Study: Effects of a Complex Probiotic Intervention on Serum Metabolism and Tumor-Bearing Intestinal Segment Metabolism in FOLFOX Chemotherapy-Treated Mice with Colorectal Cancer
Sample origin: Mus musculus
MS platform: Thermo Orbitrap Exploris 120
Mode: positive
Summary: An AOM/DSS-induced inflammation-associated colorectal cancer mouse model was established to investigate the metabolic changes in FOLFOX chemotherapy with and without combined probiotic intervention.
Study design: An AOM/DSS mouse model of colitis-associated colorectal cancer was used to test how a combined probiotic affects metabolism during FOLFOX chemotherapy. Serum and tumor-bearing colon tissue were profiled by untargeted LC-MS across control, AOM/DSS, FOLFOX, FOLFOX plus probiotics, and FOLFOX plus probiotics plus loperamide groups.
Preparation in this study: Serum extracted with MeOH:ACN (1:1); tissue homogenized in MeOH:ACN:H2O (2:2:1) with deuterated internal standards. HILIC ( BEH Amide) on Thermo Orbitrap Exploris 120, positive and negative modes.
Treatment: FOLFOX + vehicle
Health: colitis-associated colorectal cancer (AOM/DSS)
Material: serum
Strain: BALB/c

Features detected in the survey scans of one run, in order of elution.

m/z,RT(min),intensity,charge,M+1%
258.170,2.36,5.9e5,1,17
85.076,2.36,3.9e5,-,-
146.118,2.36,3.3e5,-,-
316.212,2.36,2.9e5,1,18
176.082,2.36,2.5e5,-,-
139.098,2.36,1.4e5,-,-
174.066,2.36,8.5e4,-,-
156.102,2.36,7.8e4,-,-
196.094,2.36,7.2e4,-,-
498.346,2.36,5.3e4,-,-
130.098,2.38,1.2e6,1,5
263.139,2.38,7.3e5,-,-
70.065,2.38,3.5e5,-,-
112.087,2.38,2.5e5,-,-
537.120,2.38,7.9e4,-,-
186.076,2.38,7.5e4,-,-
412.267,2.38,7.4e4,-,-
376.142,2.38,5.9e4,-,-
267.121,2.38,5.5e4,-,-
260.053,2.39,6.6e5,1,10
290.178,2.39,3.6e5,-,-
204.087,2.39,3.0e5,-,-
222.097,2.39,1.0e5,-,-
142.061,2.39,8.5e4,-,-
115.087,2.39,7.8e4,-,-
546.327,2.39,6.0e4,-,-
150.063,2.39,5.1e4,-,-
248.103,2.39,5.0e4,-,-
244.079,2.40,1.4e6,1,9
332.243,2.40,3.0e5,-,-
176.147,2.40,1.9e5,-,-
154.061,2.40,1.3e5,-,-
500.179,2.40,9.3e4,-,-
138.055,2.40,5.0e4,-,-
175.087,2.41,6.0e5,1,12
192.113,2.41,4.5e5,-,-
210.074,2.41,3.8e5,-,-
188.092,2.41,3.5e5,-,-
172.063,2.41,2.4e5,-,-
245.100,2.41,1.9e5,-,-
223.118,2.41,8.5e4,-,-
191.095,2.41,8.4e4,-,-
155.061,2.41,6.3e4,-,-
279.039,2.41,5.4e4,-,-
123.941,2.41,5.2e4,-,-
374.254,2.43,1.7e6,1,21
388.216,2.43,2.8e5,1,19
326.146,2.43,2.5e5,-,-
229.155,2.43,2.4e5,-,-
187.048,2.43,1.7e5,-,-
158.154,2.43,1.4e5,-,-
187.097,2.43,5.7e4,-,-
268.152,2.43,5.0e4,-,-
319.165,2.44,5.6e5,-,-
238.094,2.44,2.2e5,-,-
263.175,2.44,1.7e5,-,-
276.049,2.44,1.3e5,-,-
224.113,2.44,1.2e5,-,-
297.088,2.44,1.1e5,-,-
262.069,2.44,1.0e5,-,-
260.076,2.44,9.9e4,-,-
364.854,2.44,9.8e4,-,-
198.051,2.44,6.8e4,-,-
205.983,2.44,5.6e4,-,-
361.274,2.45,2.7e6,1,25
621.304,2.45,2.3e6,-,-
603.293,2.45,1.2e6,1,33
638.331,2.45,9.8e5,-,-
386.200,2.45,5.0e5,1,21
184.073,2.45,2.6e5,-,-
151.087,2.45,1.6e5,-,-
263.103,2.45,1.5e5,-,-
259.069,2.45,1.3e5,-,-
288.253,2.45,1.2e5,-,-
408.182,2.45,1.2e5,-,-
160.097,2.45,7.2e4,-,-
538.127,2.45,6.9e4,-,-
155.129,2.45,6.3e4,-,-
144.113,2.45,5.6e4,-,-
83.060,2.46,7.5e5,-,-
204.123,2.46,6.0e5,-,-
341.305,2.46,3.1e5,-,-
226.105,2.46,2.4e5,-,-
269.136,2.46,1.1e5,-,-
118.123,2.46,9.9e4,-,-
82.053,2.46,9.1e4,-,-
162.055,2.46,5.6e4,-,-
90.091,2.48,4.3e5,-,-
372.238,2.48,3.1e5,-,-
328.212,2.48,2.4e5,-,-
170.129,2.48,1.3e5,-,-
144.102,2.48,1.1e5,-,-
190.107,2.48,6.2e4,-,-
337.274,2.49,3.9e5,-,-
114.091,2.49,2.6e5,-,-
120.102,2.49,1.2e5,-,-
280.103,2.49,8.7e4,-,-
311.208,2.50,5.2e4,-,-
300.181,2.51,1.7e6,1,17
144.982,2.51,1.6e5,-,-
